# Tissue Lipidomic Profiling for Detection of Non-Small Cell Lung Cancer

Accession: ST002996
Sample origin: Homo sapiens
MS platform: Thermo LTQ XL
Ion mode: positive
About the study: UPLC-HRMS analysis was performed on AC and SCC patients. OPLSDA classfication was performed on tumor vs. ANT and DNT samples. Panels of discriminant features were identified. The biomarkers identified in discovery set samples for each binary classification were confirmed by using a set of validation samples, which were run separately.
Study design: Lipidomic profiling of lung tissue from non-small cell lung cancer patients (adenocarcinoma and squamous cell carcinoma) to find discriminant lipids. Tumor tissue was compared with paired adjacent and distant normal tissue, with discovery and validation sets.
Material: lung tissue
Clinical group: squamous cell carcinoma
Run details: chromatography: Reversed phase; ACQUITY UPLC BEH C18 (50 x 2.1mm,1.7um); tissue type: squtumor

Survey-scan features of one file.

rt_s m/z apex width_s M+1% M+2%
306 750.5647 4.1e6 15 - -
306 805.9611 2.5e6 13 - -
306 162.0758 2.4e6 13 - -
306 794.5035 2.3e6 11 - -
306 727.5730 2.2e6 27 - -
306 175.1187 1.8e6 18 - -
306 104.0709 1.6e6 19 - -
306 148.0602 1.5e6 11 - -
306 343.2953 1.5e6 17 - -
307 716.5233 5.2e6 13 46 -
307 881.5147 4.8e6 8 41 -
307 838.6064 4.5e6 12 68 -
307 838.5601 4.2e6 11 63 -
307 118.0864 3.8e6 40 - -
307 819.5149 3.3e6 13 - -
307 313.2734 3.3e6 13 - -
307 649.5198 3.1e6 11 - -
307 746.5092 2.4e6 12 - -
307 711.5423 2.3e6 11 - -
307 818.5040 1.9e6 8 - -
307 518.4934 1.5e6 6 - -
307 156.0766 1.5e6 10 - -
307 407.3324 1.0e6 13 - -
308 818.5668 7.8e6 15 58 -
308 124.9999 6.9e6 16 - -
308 823.5454 6.4e6 9 59 -
308 736.5837 5.7e6 12 54 -
308 554.5139 5.3e6 7 - -
308 821.5292 5.2e6 10 41 -
308 816.5728 4.9e6 13 41 -
308 159.0415 3.3e6 18 - -
308 536.5034 3.2e6 9 - -
308 185.0764 3.1e6 18 - -
308 730.4696 2.7e6 19 - -
308 769.4999 2.4e6 6 - -
308 189.1354 2.2e6 17 - -
308 195.1354 1.9e6 11 - -
308 184.0774 1.2e6 16 - -
308 189.3864 1.1e6 24 - -
309 162.1122 2.2e6 17 - -
309 381.3142 1.4e6 12 - -
311 756.6255 4.9e6 16 - -
311 383.3304 4.5e6 17 30 -
311 814.6058 3.9e6 17 50 -
311 756.4810 3.8e6 16 - -
311 828.6102 3.5e6 11 - -
311 185.0571 3.5e6 18 - -
311 523.4724 2.8e6 9 - -
312 814.5718 7.1e6 8 41 -
312 738.5424 6.9e6 8 46 -
313 844.5842 2.2e6 6 - -
313 752.5577 1.3e6 16 - -
315 840.6189 5.5e6 11 64 -
315 662.5117 2.2e6 29 33 -
315 892.6025 1.2e6 19 - -
315 388.3933 7.6e5 9 - -
317 812.6061 1.9e6 19 - -
317 872.6173 1.8e6 12 - -
317 783.1585 1.6e6 11 174 -
317 815.5385 1.1e6 9 - -
318 664.5256 4.0e6 11 41 -
318 195.6394 3.2e6 17 - -
318 494.5656 2.5e6 22 37 -
318 100.3961 5.7e5 21 - -
319 688.4890 2.0e6 21 - -
319 781.9636 1.8e6 11 44 -
319 195.8903 1.3e6 17 - -
319 100.2845 1.1e6 11 - -
320 782.6293 4.4e6 21 45 -
320 715.5746 3.5e6 20 51 -
320 354.3364 6.9e5 13 - -
322 904.5794 4.4e6 25 35 -
322 771.5606 3.0e6 13 - -
322 820.5242 1.8e6 21 - -
322 369.4284 1.1e6 9 - -
323 810.5268 6.4e6 26 - -
323 122.1257 1.3e6 50 - -
323 149.0232 1.1e6 18 - -
323 204.1230 8.1e5 13 - -
323 712.5245 6.0e5 12 - -
325 853.5613 2.6e6 26 - -
325 228.1956 2.0e6 25 - -
325 280.2631 1.5e6 48 - -
325 114.0915 1.4e6 48 - -
325 130.1590 1.3e6 26 - -
325 256.2631 9.6e5 49 - -
325 208.3941 5.5e5 14 - -
326 835.5335 3.8e6 27 - -
326 549.4876 3.4e6 28 46 -
326 714.5425 2.6e6 12 47 -
326 283.2822 1.1e6 50 - -
326 284.2945 1.1e6 39 - -
326 291.2163 7.0e5 12 - -
326 148.0868 6.2e5 10 - -
326 415.3891 5.9e5 8 - -
328 636.4958 6.9e6 16 32 -
328 452.3213 4.8e6 22 - -
328 788.5465 4.3e6 21 66 -
328 406.3289 3.4e6 21 - -
328 928.5886 2.7e6 26 75 27
328 584.5610 1.6e6 11 - -
328 144.9820 1.5e6 17 - -
328 172.2058 1.1e6 29 - -
328 100.2845 9.3e5 7 - -
328 275.2578 8.9e5 20 - -
328 122.0713 7.9e5 32 - -
328 261.2421 7.6e5 11 - -
328 422.3026 5.7e5 10 - -
328 139.0502 5.6e5 11 - -
329 384.3467 7.9e6 44 30 -
329 852.5582 5.5e6 26 - -
329 715.5095 2.9e6 30 - -
329 771.5165 2.3e6 18 - -
329 721.5008 1.3e6 17 - -
329 443.4202 9.6e5 16 - -
329 890.6380 8.4e5 17 - -
329 356.3519 8.2e5 20 - -
329 776.5217 7.2e5 8 - -
330 790.5361 6.4e6 12 43 -
330 811.5299 3.4e6 29 - -
330 651.5348 2.9e6 25 45 -
330 797.5311 2.0e6 11 60 -
330 776.5566 1.9e6 7 63 -
330 172.1330 1.9e6 25 - -
330 756.6101 1.9e6 11 - -
330 663.4527 1.7e6 32 - -
330 296.2583 1.3e6 27 - -
330 429.4047 8.2e5 12 - -
330 129.1387 7.5e5 8 - -
330 186.0435 7.4e5 14 - -
330 279.1588 7.0e5 12 - -
330 230.2478 5.4e5 9 - -
331 814.5620 6.0e6 14 50 -
331 146.1650 2.7e6 25 - -
331 442.4001 2.2e6 22 - -
331 445.3673 1.8e6 30 38 -
331 137.0456 1.7e6 52 - -
331 453.3249 1.7e6 20 - -
331 608.3932 1.3e6 7 - -
331 911.5603 1.2e6 17 - -
331 734.4968 1.2e6 21 - -
331 407.3321 1.0e6 15 - -
331 123.0554 9.7e5 23 - -
331 428.3846 9.4e5 12 - -
333 861.5493 3.8e6 28 70 -
333 102.1281 2.6e6 21 - -
333 607.3912 1.7e6 9 - -
333 124.0870 1.5e6 38 - -
333 200.1643 7.6e5 18 - -
333 116.1436 7.2e5 21 - -
335 842.5883 4.2e6 21 65 -
335 836.5403 2.9e6 28 49 -
335 825.5631 1.5e6 11 - -
335 298.2738 6.8e5 15 - -
336 389.3047 3.3e6 16 26 -
336 430.3789 1.8e6 23 - -
336 128.0706 1.1e6 28 - -
336 503.1070 9.1e5 11 - -
336 171.1490 9.1e5 30 - -
339 714.5062 5.5e6 32 - -
339 820.5843 5.5e6 24 50 -
339 586.4387 4.9e6 11 34 -
339 864.6244 3.0e6 20 - -
339 519.1391 1.6e6 19 - -
339 866.6340 1.2e6 17 - -
340 747.5156 6.8e6 17 48 -
340 848.6155 4.6e6 14 59 -
340 201.6393 4.5e6 16 - -
340 807.2026 2.4e6 14 47 -
340 201.8900 1.9e6 16 - -
340 696.4949 1.6e6 16 - -
340 130.0863 7.2e5 27 - -
341 544.4564 5.7e6 9 31 -
341 844.5226 2.4e6 15 - -
341 822.5286 1.9e6 13 - -
341 806.9421 1.4e6 8 - -
341 521.1395 6.8e5 10 - -
343 865.6233 2.2e6 17 - -
343 878.6178 1.5e6 9 - -
343 697.4995 1.3e6 11 - -
343 718.5841 9.2e5 7 - -
343 352.3208 8.2e5 12 - -
345 716.5583 2.6e6 16 38 -
345 843.6057 1.8e6 8 - -
346 1194.8162 5.0e6 9 94 -
346 778.5738 3.3e6 10 34 -
346 313.2733 3.1e6 16 - -
346 736.5840 2.5e6 10 - -
346 208.1432 1.4e6 13 - -
346 123.0553 8.2e5 25 - -
347 1024.6768 7.5e6 15 45 21
347 880.5800 5.9e6 10 61 -
347 908.6146 2.3e6 10 - -
347 214.6468 1.1e6 6 - -
347 726.5061 1.0e6 7 - -
347 916.6521 9.1e5 9 - -
347 208.3939 7.7e5 7 - -
347 261.2422 7.5e5 9 - -
348 722.5116 3.1e6 13 42 -
348 742.5726 2.2e6 9 64 -
